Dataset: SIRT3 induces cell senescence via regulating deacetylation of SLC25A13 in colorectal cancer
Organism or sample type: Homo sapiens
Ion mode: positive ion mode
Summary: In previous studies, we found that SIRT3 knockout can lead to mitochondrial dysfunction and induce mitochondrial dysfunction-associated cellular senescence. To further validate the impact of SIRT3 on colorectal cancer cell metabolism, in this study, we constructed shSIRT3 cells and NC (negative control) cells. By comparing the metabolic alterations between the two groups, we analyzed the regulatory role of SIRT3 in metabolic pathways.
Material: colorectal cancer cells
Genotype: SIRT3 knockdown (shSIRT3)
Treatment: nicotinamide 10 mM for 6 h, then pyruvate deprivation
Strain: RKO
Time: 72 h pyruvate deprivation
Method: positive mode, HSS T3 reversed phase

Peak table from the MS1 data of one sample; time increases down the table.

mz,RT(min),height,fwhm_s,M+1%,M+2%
244.0626,9.70,4.1e5,6,-,-
952.4049,9.70,4.0e5,8,-,-
290.2673,9.72,1.9e6,5,-,-
114.0731,9.72,1.8e6,59,-,-
472.2880,9.72,4.4e5,4,-,-
345.1865,9.73,5.0e5,10,-,-
333.3093,9.73,4.9e5,4,-,-
650.9712,9.73,4.4e5,13,-,-
456.1232,9.75,1.8e6,6,21,-
110.5215,9.75,8.1e5,12,-,-
146.0593,9.77,1.6e6,5,-,-
260.2206,9.77,4.6e5,4,-,-
194.6159,9.77,3.8e5,8,-,-
323.2046,9.77,3.7e5,7,-,-
168.1011,9.78,7.6e5,9,-,-
388.2241,9.78,4.9e5,7,-,-
214.1062,9.78,4.8e5,8,-,-
659.6663,9.78,4.3e5,3,-,-
150.0906,9.78,3.7e5,5,-,-
471.3039,9.80,6.9e5,4,-,-
250.1035,9.80,5.0e5,4,-,-
244.2258,9.82,2.8e6,5,18,-
182.1167,9.82,2.6e6,5,-,-
228.1218,9.82,2.5e6,5,12,-
403.0901,9.83,4.2e5,9,-,-
219.1732,9.83,3.7e5,17,-,-
352.2439,9.86,6.2e5,5,-,-
167.1059,9.88,4.2e5,8,-,-
558.2450,9.90,5.8e6,5,28,-
110.5215,9.90,8.3e5,8,-,-
526.2190,9.90,4.2e5,4,-,-
284.1111,9.91,5.5e5,6,-,-
183.0772,9.93,1.8e6,5,-,-
98.9842,9.93,1.5e6,170,-,-
605.3262,9.93,6.2e5,13,-,-
129.1269,9.93,5.7e5,9,-,-
355.0614,9.96,4.2e6,21,21,-
262.1060,9.96,2.5e6,5,-,-
260.2570,9.96,1.7e6,5,-,-
216.1008,9.96,1.1e6,5,-,-
452.1825,9.96,9.3e5,5,-,-
284.0879,9.96,5.2e5,5,-,-
659.8213,9.96,4.1e5,23,-,-
484.1546,9.98,5.5e5,6,-,-
273.1341,9.98,5.4e5,7,-,-
293.1035,9.98,4.2e5,4,-,-
225.0139,9.99,4.9e5,5,-,-
212.1634,10.01,2.2e6,6,-,-
230.1739,10.01,1.7e6,6,-,-
252.1556,10.01,1.4e6,5,-,-
180.1209,10.01,1.2e6,8,19,-
262.0729,10.03,2.4e6,7,13,-
604.3227,10.03,1.7e6,13,-,-
359.2341,10.03,1.4e6,8,25,-
284.0546,10.03,1.3e6,7,-,-
418.2597,10.03,5.0e5,5,-,-
145.1216,10.03,4.0e5,7,-,-
372.7302,10.04,5.4e5,6,-,-
89.0711,10.04,4.4e5,5,-,-
172.1454,10.04,4.2e5,4,-,-
279.2027,10.06,4.6e6,4,17,-
257.2209,10.06,4.4e6,6,16,-
110.5215,10.06,1.7e6,9,-,-
193.1302,10.06,1.5e6,5,-,-
240.1944,10.08,7.9e5,6,-,-
269.1998,10.09,4.7e6,5,20,-
268.1920,10.09,7.1e5,5,-,-
195.1595,10.11,1.6e6,5,-,-
425.1352,10.11,5.1e5,6,-,-
340.1558,10.12,3.0e6,6,16,-
372.1818,10.12,1.0e6,6,-,-
97.5144,10.12,4.6e5,30,-,-
238.1764,10.14,3.7e6,5,14,-
198.1842,10.14,1.6e6,6,-,-
181.1577,10.14,8.9e5,6,-,-
163.1473,10.14,4.5e5,6,-,-
261.2521,10.14,4.3e5,4,-,-
200.1635,10.16,5.3e5,8,-,-
714.4709,10.16,3.9e5,8,67,-
384.2934,10.17,3.7e5,5,-,-
110.5215,10.19,1.3e6,11,-,-
389.2486,10.19,4.6e5,7,-,-
367.2668,10.19,4.2e5,6,-,-
585.3346,10.21,5.9e5,4,-,-
178.0346,10.22,4.1e6,6,-,-
275.2699,10.22,3.5e6,5,-,-
256.2625,10.22,1.3e6,8,-,-
714.7224,10.22,9.4e5,10,-,-
88.0217,10.22,8.8e5,5,-,-
308.0894,10.22,7.1e5,11,-,-
350.3035,10.22,4.7e5,9,-,-
112.9665,10.22,4.2e5,105,-,-
705.1338,10.22,4.1e5,8,-,-
89.5068,10.24,1.9e6,45,-,-
94.0451,10.24,8.5e5,82,-,-
779.3307,10.24,7.7e5,8,-,-
599.3122,10.24,6.3e5,6,-,-
335.2198,10.24,4.7e5,9,-,-
340.2804,10.25,1.9e6,3,-,-
104.1069,10.25,1.5e6,8,-,-
152.9942,10.25,9.7e5,9,-,-
714.9731,10.25,8.9e5,6,-,-
779.4211,10.25,8.2e5,10,-,-
110.5192,10.25,7.3e5,5,-,-
857.1636,10.25,4.7e5,8,-,-
231.2444,10.25,4.3e5,5,-,-
466.1983,10.27,3.1e6,6,18,-
334.2932,10.27,3.0e6,5,20,-
528.2348,10.27,2.2e6,5,-,-
378.3192,10.27,7.8e5,3,-,-
779.6049,10.27,7.7e5,20,-,-
857.3619,10.27,7.6e5,6,-,-
212.2362,10.27,3.7e5,6,-,-
129.0654,10.27,3.7e5,167,-,-
362.3243,10.28,1.7e6,6,26,-
439.2988,10.28,1.5e6,54,19,-
714.5548,10.28,9.8e5,9,-,-
242.2464,10.28,5.6e5,8,-,-
769.1479,10.28,4.0e5,9,-,-
228.1218,10.30,9.4e5,7,-,-
624.3915,10.30,7.7e5,4,-,-
112.5188,10.30,3.8e5,11,-,-
186.2207,10.32,5.0e6,5,16,-
265.0957,10.32,1.3e6,6,-,-
182.1167,10.32,1.1e6,8,-,-
1048.5679,10.32,6.8e5,4,192,-
839.4568,10.33,1.6e6,7,-,-
839.8579,10.33,1.3e6,8,-,-
1048.8196,10.33,1.3e6,7,54,-
839.6573,10.33,1.1e6,7,-,-
316.2827,10.33,8.2e5,7,-,-
155.9927,10.33,3.7e5,39,-,-
99.0134,10.33,3.6e5,9,-,-
839.2564,10.35,9.7e5,9,-,-
840.0574,10.35,5.8e5,6,-,-
216.1008,10.35,4.1e5,5,-,-
331.2473,10.36,4.1e6,5,20,-
254.2464,10.36,2.9e6,7,15,-
114.0369,10.36,1.8e6,6,-,-
288.2517,10.36,1.4e6,6,-,-
373.0597,10.36,9.2e5,5,-,-
215.5284,10.36,9.1e5,6,-,-
352.1306,10.36,8.0e5,5,-,-
236.0415,10.36,7.7e5,5,-,-
380.1615,10.36,7.2e5,4,-,-
262.1059,10.36,7.0e5,6,-,-
337.1938,10.36,5.0e5,11,50,-
529.3679,10.38,2.9e6,5,25,-
1049.3201,10.38,1.2e6,8,-,-
96.8412,10.38,7.9e5,9,-,-
140.0691,10.38,3.8e5,16,-,-
307.1094,10.38,3.6e5,4,-,-
198.1842,10.41,5.0e6,6,14,-
180.1737,10.41,3.8e6,5,12,-
289.2469,10.41,2.6e6,6,-,-
382.1519,10.41,1.7e6,6,-,-
509.3536,10.41,1.5e6,4,-,-
282.1449,10.41,1.5e6,6,-,-
163.1472,10.41,1.3e6,6,-,-
208.1684,10.41,1.2e6,6,-,-
245.1734,10.41,1.1e6,6,-,-
181.1577,10.41,1.0e6,6,-,-
500.1822,10.41,9.1e5,6,-,-
227.1630,10.41,6.5e5,4,-,-
209.1526,10.41,5.9e5,5,-,-
298.1268,10.41,5.4e5,8,-,-
138.1271,10.41,5.2e5,5,-,-
124.1116,10.41,4.6e5,5,-,-
121.1008,10.41,4.4e5,16,-,-
93.0699,10.41,4.0e5,21,-,-
256.1317,10.41,3.8e5,5,-,-
438.2954,10.42,5.3e6,56,-,-
761.5015,10.42,6.2e5,6,-,-
295.2252,10.42,5.0e5,5,-,-
112.5193,10.42,4.2e5,8,-,-
79.0419,10.42,3.9e5,169,-,-
200.2362,10.44,1.9e6,6,-,-
418.3865,10.44,1.3e6,5,-,-
125.0956,10.44,5.4e5,8,-,-
779.6952,10.44,4.1e5,5,-,-
414.3301,10.46,3.4e6,5,22,-
528.1768,10.46,8.6e5,15,-,-
185.1639,10.46,4.6e5,5,-,-
258.2777,10.47,1.5e6,5,-,-
462.3400,10.47,8.2e5,8,-,-
180.1009,10.47,6.0e5,6,-,-
169.0487,10.47,5.4e5,4,-,-
779.5136,10.47,4.7e5,13,-,-
332.3139,10.49,6.0e5,4,-,-
659.8204,10.49,3.8e5,5,-,-
476.2620,10.49,3.6e5,12,-,-
453.1857,10.50,1.5e6,5,24,-
346.3295,10.50,1.0e6,5,-,-
245.2654,10.50,8.1e5,5,-,-
273.1251,10.50,6.9e5,6,-,-
260.2359,10.50,5.1e5,5,-,-
467.3304,10.50,5.1e5,50,-,-
714.8055,10.50,4.8e5,7,-,-
250.1107,10.52,2.8e6,6,10,-
214.2517,10.52,1.5e6,6,-,-
469.1596,10.52,7.5e5,9,-,-
239.2356,10.52,7.0e5,35,-,-
99.0136,10.52,4.0e5,9,-,-
304.2828,10.53,3.1e6,5,19,-
169.0599,10.53,1.1e6,6,-,-
687.2111,10.53,9.9e5,10,51,-
276.2670,10.55,9.5e5,8,-,-
353.1145,10.55,4.0e5,13,-,-
445.1832,10.57,2.0e6,6,-,-
151.1110,10.57,4.8e5,18,-,-
462.2096,10.57,4.5e5,4,-,-
187.9995,10.57,3.9e5,21,-,-
98.5120,10.58,5.8e6,67,-,-
331.2823,10.58,4.6e6,9,21,-
80.0497,10.58,4.5e6,28,-,-
280.2619,10.58,4.1e6,6,20,-
246.1509,10.58,2.6e6,12,14,-
313.2718,10.58,2.4e6,10,19,-
534.2928,10.58,1.5e6,11,33,-
481.3094,10.58,1.2e6,99,-,-
165.9821,10.58,7.8e5,8,-,-
155.9927,10.58,4.3e5,16,-,-
169.1214,10.58,4.2e5,15,-,-
178.9898,10.58,3.9e5,29,-,-
431.2040,10.60,2.5e6,5,23,-
448.2303,10.60,8.8e5,5,-,-
381.1456,10.60,4.3e5,5,-,-
155.1059,10.60,4.1e5,20,-,-
133.1006,10.60,3.6e5,14,-,-
378.3094,10.61,6.7e5,5,-,-
214.1790,10.63,1.5e6,7,-,-
286.2724,10.64,1.4e6,8,-,-
183.9876,10.64,1.3e6,7,-,-
243.2053,10.64,1.2e6,6,-,-
268.2619,10.64,6.9e5,5,-,-
236.1608,10.64,5.5e5,4,-,-
496.3073,10.64,4.5e5,6,-,-
520.3237,10.64,4.4e5,24,-,-
119.0851,10.66,2.1e6,7,-,-
122.0960,10.68,2.5e6,62,-,-
660.4040,10.68,7.8e5,10,-,-
167.9927,10.68,7.2e5,5,-,-
80.0497,10.69,4.1e6,20,-,-
445.1831,10.69,3.3e6,6,24,-
462.2097,10.69,1.0e6,5,-,-
823.6472,10.69,4.4e5,4,-,-
296.1447,10.71,3.2e6,21,30,-
324.2855,10.71,1.6e6,4,-,-
797.6327,10.71,1.0e6,5,59,-
332.2858,10.71,9.2e5,8,-,-
75.5752,10.71,6.5e5,5,-,-
525.2983,10.71,4.3e5,35,-,-
440.7694,10.71,3.6e5,15,-,-
346.3295,10.72,5.5e6,4,22,-
659.4007,10.72,2.1e6,10,-,-
421.1080,10.72,9.4e5,24,-,-
233.1093,10.72,8.8e5,5,-,-
391.2819,10.72,5.5e5,77,-,-
316.6580,10.72,5.2e5,18,-,-
523.2968,10.72,4.6e5,12,-,-
343.2937,10.74,2.7e6,5,24,-
96.8409,10.74,8.7e5,8,-,-
317.6581,10.74,7.8e5,20,-,-
112.5194,10.74,5.7e5,16,-,-
1017.6816,10.74,5.3e5,12,-,-
240.2308,10.74,4.6e5,6,-,-
132.0346,10.74,4.0e5,18,-,-
235.1309,10.74,3.9e5,5,-,-
300.1789,10.74,3.7e5,4,-,-
991.6663,10.75,8.1e5,13,52,-
340.2285,10.75,5.6e5,4,-,-
478.3261,10.75,4.1e5,28,-,-
762.5235,10.75,3.7e5,32,-,-
519.3224,10.77,2.7e6,23,-,-
524.2957,10.77,1.2e6,44,-,-
258.2049,10.77,8.8e5,5,-,-
207.0940,10.77,8.0e5,5,-,-
234.1307,10.77,7.7e5,7,-,-
240.1944,10.77,7.6e5,4,-,-
284.9594,10.77,6.6e5,5,-,-
286.9564,10.77,6.0e5,5,-,-
295.2590,10.77,5.3e5,4,-,-
338.2588,10.79,1.8e6,8,36,29
285.2519,10.79,1.3e6,5,-,-
188.1060,10.79,7.1e5,6,-,-
151.0746,10.79,5.4e5,7,-,-
307.2338,10.79,4.8e5,4,-,-
429.1885,10.80,2.0e6,5,28,-
214.2517,10.80,1.4e6,6,-,-
306.1501,10.80,8.5e5,23,37,-
297.1316,10.80,7.6e5,6,-,-
133.0641,10.80,5.3e5,13,-,-
171.0756,10.82,4.9e5,72,-,-
496.3071,10.82,4.5e5,7,-,-
195.0642,10.83,2.1e6,6,-,-
316.2830,10.83,4.5e5,6,-,-
99.0136,10.83,3.7e5,13,-,-
97.5144,10.83,3.5e5,16,-,-
270.3139,10.85,1.7e6,4,-,-
272.2932,10.86,1.3e6,7,-,-
416.1527,10.88,5.4e5,19,-,-
260.2360,10.88,4.4e5,4,-,-
284.2932,10.89,2.1e6,5,20,-
470.2853,10.89,1.1e6,5,-,-
98.0136,10.89,5.4e5,47,-,-
399.1262,10.89,4.8e5,6,-,-
466.3270,10.91,2.0e6,55,-,-
228.2673,10.91,1.7e6,5,-,-
447.1988,10.91,1.6e6,5,33,-
286.3087,10.91,1.2e6,5,-,-
342.2982,10.91,9.2e5,5,-,-
469.1807,10.91,5.8e5,5,-,-
139.1111,10.92,5.0e5,27,-,-
440.2746,10.92,4.7e5,4,-,-
374.3609,10.92,3.9e5,5,-,-
512.3320,10.94,3.1e6,5,25,-
326.2129,10.94,2.5e6,5,21,-
306.2773,10.94,1.2e6,5,-,-
412.3034,10.94,7.9e5,5,-,-
236.1398,10.94,7.3e5,5,-,-
112.5193,10.94,7.1e5,20,-,-
346.1902,10.94,4.8e5,6,-,-
244.2257,10.94,4.5e5,4,-,-
271.1525,10.94,3.7e5,6,-,-
332.3139,10.95,1.2e6,5,-,-
305.2946,10.95,7.2e5,4,-,-
614.3625,10.95,4.2e5,5,-,-
186.0904,10.97,5.7e6,5,15,-
98.5120,10.97,4.8e6,11,-,-
91.0543,10.97,3.7e6,4,-,-
546.3515,10.97,2.1e6,28,-,-
96.8412,10.97,1.3e6,6,-,-
212.2361,10.97,1.0e6,4,-,-
196.0158,10.97,9.5e5,11,-,-
153.9926,10.97,7.6e5,61,-,-
130.5328,10.97,6.5e5,24,-,-
185.0826,10.97,4.7e5,3,-,-
282.2613,10.97,4.7e5,31,-,-
155.9927,10.97,4.5e5,17,-,-
440.3114,10.98,1.1e6,16,-,-
242.2828,10.98,8.5e5,6,-,-
195.9925,10.98,6.2e5,8,-,-
286.1997,10.98,4.8e5,8,-,-
506.3216,10.98,4.7e5,43,-,-
529.3088,10.98,4.0e5,27,-,-
496.2659,10.98,3.5e5,22,-,-
88.0217,11.00,3.7e6,5,-,-
345.0849,11.00,3.2e6,6,19,-
158.9853,11.00,1.4e6,72,-,-
431.0924,11.00,1.2e6,38,29,-
435.1646,11.00,1.1e6,5,-,-
335.1039,11.00,7.3e5,6,-,-
188.1249,11.00,5.3e5,4,-,-
314.3035,11.00,5.1e5,8,-,-
155.1535,11.01,1.1e6,9,-,-
99.5122,11.01,1.0e6,69,-,-
221.1612,11.01,8.9e5,4,-,-
190.0489,11.01,8.5e5,5,-,-
83.0857,11.01,7.8e5,6,-,-
286.2724,11.01,6.6e5,4,-,-
121.0426,11.01,6.4e5,5,-,-
437.1626,11.01,6.0e5,5,-,-
251.2517,11.01,4.0e5,8,-,-
151.1474,11.01,3.6e5,4,-,-
352.3049,11.03,6.0e6,5,26,-
223.0953,11.03,5.1e6,5,14,-
273.2520,11.03,3.1e6,6,14,-
175.1472,11.03,2.1e6,7,-,-
354.3345,11.03,1.6e6,6,29,-
171.1483,11.03,1.2e6,10,-,-
266.1502,11.03,1.1e6,7,-,-
310.1603,11.03,6.1e5,20,-,-
165.1630,11.03,4.1e5,5,-,-
601.3311,11.03,3.9e5,49,-,-
268.1869,11.03,3.9e5,5,-,-
486.2923,11.03,3.9e5,19,-,-
183.1734,11.03,3.6e5,5,-,-
193.1577,11.05,3.3e6,6,17,-
211.1681,11.05,2.8e6,7,16,-
95.0856,11.05,2.0e6,8,-,-
109.1010,11.05,1.6e6,13,-,-
788.5405,11.05,9.8e5,69,64,-
282.2713,11.05,7.9e5,29,33,-
229.1788,11.05,7.4e5,6,-,-
398.3242,11.05,4.5e5,4,-,-
133.1006,11.05,3.5e5,4,-,-
202.1123,11.06,4.4e5,5,-,-
139.9872,11.07,5.4e6,76,-,-
156.9899,11.07,3.0e6,98,-,-
131.5329,11.07,2.8e6,58,-,-
113.0165,11.07,1.1e6,48,-,-
812.5389,11.07,6.8e5,74,55,-
358.2754,11.07,5.7e5,8,-,-
90.0914,11.07,5.4e5,61,-,-
469.3095,11.07,5.2e5,16,-,-
228.2310,11.07,4.4e5,44,-,-
132.0346,11.07,4.0e5,19,-,-
272.2204,11.09,3.1e6,5,18,-
254.2100,11.09,2.5e6,5,-,-
260.1664,11.09,1.8e6,15,-,-
